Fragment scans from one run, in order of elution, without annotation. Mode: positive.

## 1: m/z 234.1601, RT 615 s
72.0430 7
90.9739 12
100.0731 7
107.9631 11
111.0773 12
121.0989 7
128.1091 8
163.1471 10
169.1105 9
173.0456 7
181.1600 12
191.9739 7
193.9213 8
193.9977 7
198.1849 8
207.0274 8
221.0108 7
234.1606 100

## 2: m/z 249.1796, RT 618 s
81.0325 2
121.0130 2
123.9592 2
124.0850 9
125.0890 4
146.0975 2
165.0124 3
165.0886 3
187.9905 2
209.0330 3
209.9639 5
224.9267 3
230.8878 2
232.1183 3
232.2135 2
247.1304 2
247.2233 3
249.1806 100

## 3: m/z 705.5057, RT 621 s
67.0530 18
81.0681 14
83.0857 39
95.0839 35
97.1012 21
109.1011 22
111.1153 13
123.1165 15
149.1309 11
233.2258 9
237.9647 10
239.2359 15
240.2394 9
294.2785 23
325.2698 10
563.5009 100
564.5005 28
564.5281 9

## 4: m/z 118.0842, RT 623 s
72.0802 12
75.9345 4
76.9271 12
78.9857 9
91.0528 7
94.9410 7
96.9922 8
118.0849 100

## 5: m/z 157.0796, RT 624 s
72.9363 5
74.9306 6
90.9779 10
97.0366 5
97.0632 5
97.9907 5
106.9904 33
115.0766 5
115.9575 15
116.9774 12
117.9331 12
117.9555 5
117.9798 5
128.9505 31
133.9492 6
133.9718 6
135.9413 12
157.0819 100

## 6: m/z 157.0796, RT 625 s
59.9287 14
67.9347 11
70.0642 19
71.9292 46
72.9360 100
72.9719 6
78.9946 12
88.9796 17
91.0570 17
100.9419 15
130.9487 9

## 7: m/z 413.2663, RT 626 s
129.0484 5
133.0710 5
224.0108 6
266.1498 5
295.1396 6
317.1114 5
330.8881 5
346.8723 6
353.1050 6
353.9226 8
353.9747 5
354.2310 6
357.9068 5
373.0453 5
396.1043 5
411.1090 6
411.3646 5
413.2635 100

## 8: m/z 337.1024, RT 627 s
71.0835 1
126.0547 2
129.9884 2
140.0687 1
171.1206 2
185.1503 1
268.8999 1
273.2138 2
279.1838 2
280.8862 2
282.8816 2
295.1938 2
306.9861 2
317.9014 1
335.1591 2
335.1754 2
335.2187 2
337.1022 100

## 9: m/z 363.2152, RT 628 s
107.9655 24
148.9798 26
173.1500 30
226.9621 26
301.1450 22
305.9133 17
323.2215 16
323.2472 16
324.9221 20
325.0284 19
327.1538 15
333.1848 19
336.8221 19
340.9504 20
341.1327 18
361.1439 16
361.2283 46
363.2113 100

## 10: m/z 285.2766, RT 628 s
67.0555 15
86.0657 16
113.0590 16
129.9889 15
135.1148 27
149.0932 20
182.9949 20
228.0023 20
241.2144 18
245.0661 17
247.2374 25
250.9614 24
251.9329 15
262.9925 19
267.1708 15
283.1178 38
283.2672 16
285.2801 100

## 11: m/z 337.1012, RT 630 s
151.1484 6
177.1181 5
249.8996 6
250.1757 5
250.9005 6
257.1185 7
272.8743 5
294.9221 5
295.0725 5
295.1920 19
297.0430 5
313.2203 5
319.0710 5
321.2888 5
335.0900 8
335.1677 13
335.2174 10
337.1034 100

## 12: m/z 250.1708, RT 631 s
83.0475 51
105.0328 49
107.9673 43
123.0428 51
125.0902 100
135.1020 43
137.1321 39
175.0739 46
186.0014 56
189.0748 46
193.0031 48
193.9261 64
203.9093 43
208.9436 52
209.1763 44
209.9379 89
224.9405 71
248.0066 43

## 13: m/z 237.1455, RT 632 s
74.9763 3
95.0852 4
110.1026 3
123.0798 3
127.1094 4
149.0195 3
177.0524 3
180.0018 3
181.1594 3
194.8910 3
194.9334 3
195.9088 9
207.9919 3
208.0334 4
214.9856 3
219.2103 3
235.1284 6
237.1441 100

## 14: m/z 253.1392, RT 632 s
81.0687 10
84.9561 8
85.0989 11
107.9698 8
123.1148 8
151.1583 8
173.0918 8
193.0021 10
210.9302 9
211.0181 8
211.1164 10
211.9816 12
236.0552 9
237.2200 12
251.1204 15
251.1823 11
251.2248 9
253.1403 100

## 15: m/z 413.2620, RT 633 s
119.0924 5
155.1560 8
259.1709 6
288.9259 6
322.8525 6
330.8831 8
339.2696 6
349.0250 6
353.1558 7
354.8924 6
370.2050 8
371.1599 6
371.1939 7
393.3247 6
411.0959 9
411.2709 6
411.3473 9
413.2630 100

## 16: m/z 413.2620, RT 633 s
80.9465 45
80.9660 25
87.9594 22
91.0528 31
96.9199 23
109.0609 25
114.1082 27
119.0843 100
133.0998 38
135.0427 22
138.1330 22
145.1001 23
157.9919 28
248.1524 23
265.8321 24
276.1140 26
313.2011 30
367.2178 23

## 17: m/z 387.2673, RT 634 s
107.9668 10
140.0694 4
149.0226 6
167.0303 5
194.0018 5
257.9548 4
261.1578 4
279.1608 12
295.0217 4
306.8291 4
344.8412 4
346.8695 4
352.8593 4
357.2041 4
385.1763 4
385.2294 4
385.2878 5
387.2694 100

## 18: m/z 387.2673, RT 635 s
56.9638 22
101.9473 23
102.9254 22
109.1045 21
121.0268 23
131.9650 22
149.0206 100
170.0636 27
170.9578 26
176.9251 21
185.0761 23
187.0804 23
189.0645 31
228.1239 25
229.8768 33
238.8869 21
241.8876 22
277.0976 21

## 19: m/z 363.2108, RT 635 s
160.0347 3
173.1530 10
192.9506 3
226.9545 6
235.1665 3
236.0967 3
247.1207 4
261.9081 4
265.1048 4
277.9295 3
318.8841 4
321.2370 3
323.0320 3
324.1711 4
331.9740 3
361.1821 9
361.2167 6
363.2126 100

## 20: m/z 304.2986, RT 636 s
115.0358 5
123.9393 4
139.9860 4
191.1533 4
207.9693 4
223.8780 7
246.1065 6
256.2292 4
261.0383 4
262.8941 7
263.1614 6
269.0180 5
277.0390 4
285.2415 6
287.1947 4
302.0748 4
302.1445 5
304.2975 100

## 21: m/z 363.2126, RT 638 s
115.1092 17
173.1517 26
231.1946 6
250.0305 5
271.1508 5
276.1538 6
292.3401 7
303.2243 6
318.8496 6
322.1418 5
338.8849 5
342.2593 5
344.0581 7
358.2300 6
360.2401 6
361.2324 7
361.6650 6
363.2120 100

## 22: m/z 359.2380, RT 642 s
107.9660 5
189.0645 4
205.0924 4
209.9678 4
268.2729 4
271.1718 4
288.9397 4
299.2711 4
301.0668 5
301.1360 5
319.0605 4
321.2059 5
339.2402 4
340.1432 4
341.3042 7
357.1290 4
357.2038 7
359.2386 100

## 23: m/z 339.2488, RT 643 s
107.9649 6
135.0038 5
194.1124 5
199.0949 5
247.0472 6
259.8523 5
280.8863 9
282.9054 7
299.9399 9
300.1880 5
301.0679 6
313.8778 6
334.2180 6
337.1012 100
337.1976 8
337.2295 9
337.2742 9
339.2491 27

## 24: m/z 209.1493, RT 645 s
59.0593 8
83.0210 9
87.0825 14
95.0838 12
101.9845 10
149.0563 12
151.1491 15
165.0843 12
165.1645 12
167.9342 12
169.0858 14
184.9660 11
186.9624 9
190.9413 14
191.1071 12
191.1949 10
191.9397 10
209.1516 100

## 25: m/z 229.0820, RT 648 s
72.0795 17
84.0859 16
95.0837 49
97.0984 19
109.1011 27
111.0802 22
111.1162 18
123.0784 19
169.1207 16
175.1460 100
176.1476 22
186.9778 22
193.1553 47
194.1621 20
211.1683 49
212.1705 33
227.1591 25
229.0835 85

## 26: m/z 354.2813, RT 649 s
87.0438 5
96.9204 4
103.0739 38
113.0584 6
119.0716 4
143.9944 8
159.9669 5
175.1311 63
176.1354 13
240.8721 4
272.0270 7
287.0872 4
311.2029 4
312.0054 5
312.8600 7
335.3365 5
352.2014 4
354.2823 100

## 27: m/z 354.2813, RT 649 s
62.9897 20
84.9597 22
87.0434 44
88.0207 21
89.0574 33
95.0830 29
101.9486 42
103.0739 100
124.0836 27
138.9930 19
140.0671 22
163.1101 17
184.0639 21
192.0119 21
219.0829 18
285.1717 18
330.8766 18
352.3167 21

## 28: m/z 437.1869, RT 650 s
169.1435 24
250.8965 18
276.1459 15
284.0335 16
293.9094 17
372.7686 17
376.8483 16
380.2796 25
382.0327 17
394.9400 16
395.9427 16
397.0568 17
397.2447 19
402.1516 16
419.2470 19
435.3023 15
435.3615 16
437.1899 100

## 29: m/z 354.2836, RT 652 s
103.0750 21
119.0689 13
140.0692 13
145.1160 13
157.0831 10
175.1341 50
271.9156 16
288.9180 16
290.0623 15
293.2456 11
299.9060 13
304.7578 12
308.0068 13
311.1447 12
313.1703 13
337.2624 12
338.9761 11
354.2808 100

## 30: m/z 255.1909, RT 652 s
71.0855 7
81.0685 11
82.9426 7
83.0845 6
105.0315 6
107.9653 6
111.1209 4
113.0923 6
123.1150 6
125.0973 6
145.1366 5
195.1012 4
198.1538 6
219.2175 4
234.9074 4
251.0908 4
253.2484 4
255.1916 100

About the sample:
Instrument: impact
Method: RP UPLC C18, Bruker impact II qTOF
Run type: blank
Study: qTOF data for P. camemberti grown with E. coli or P. psychrophila
Tags: cheese, fungi
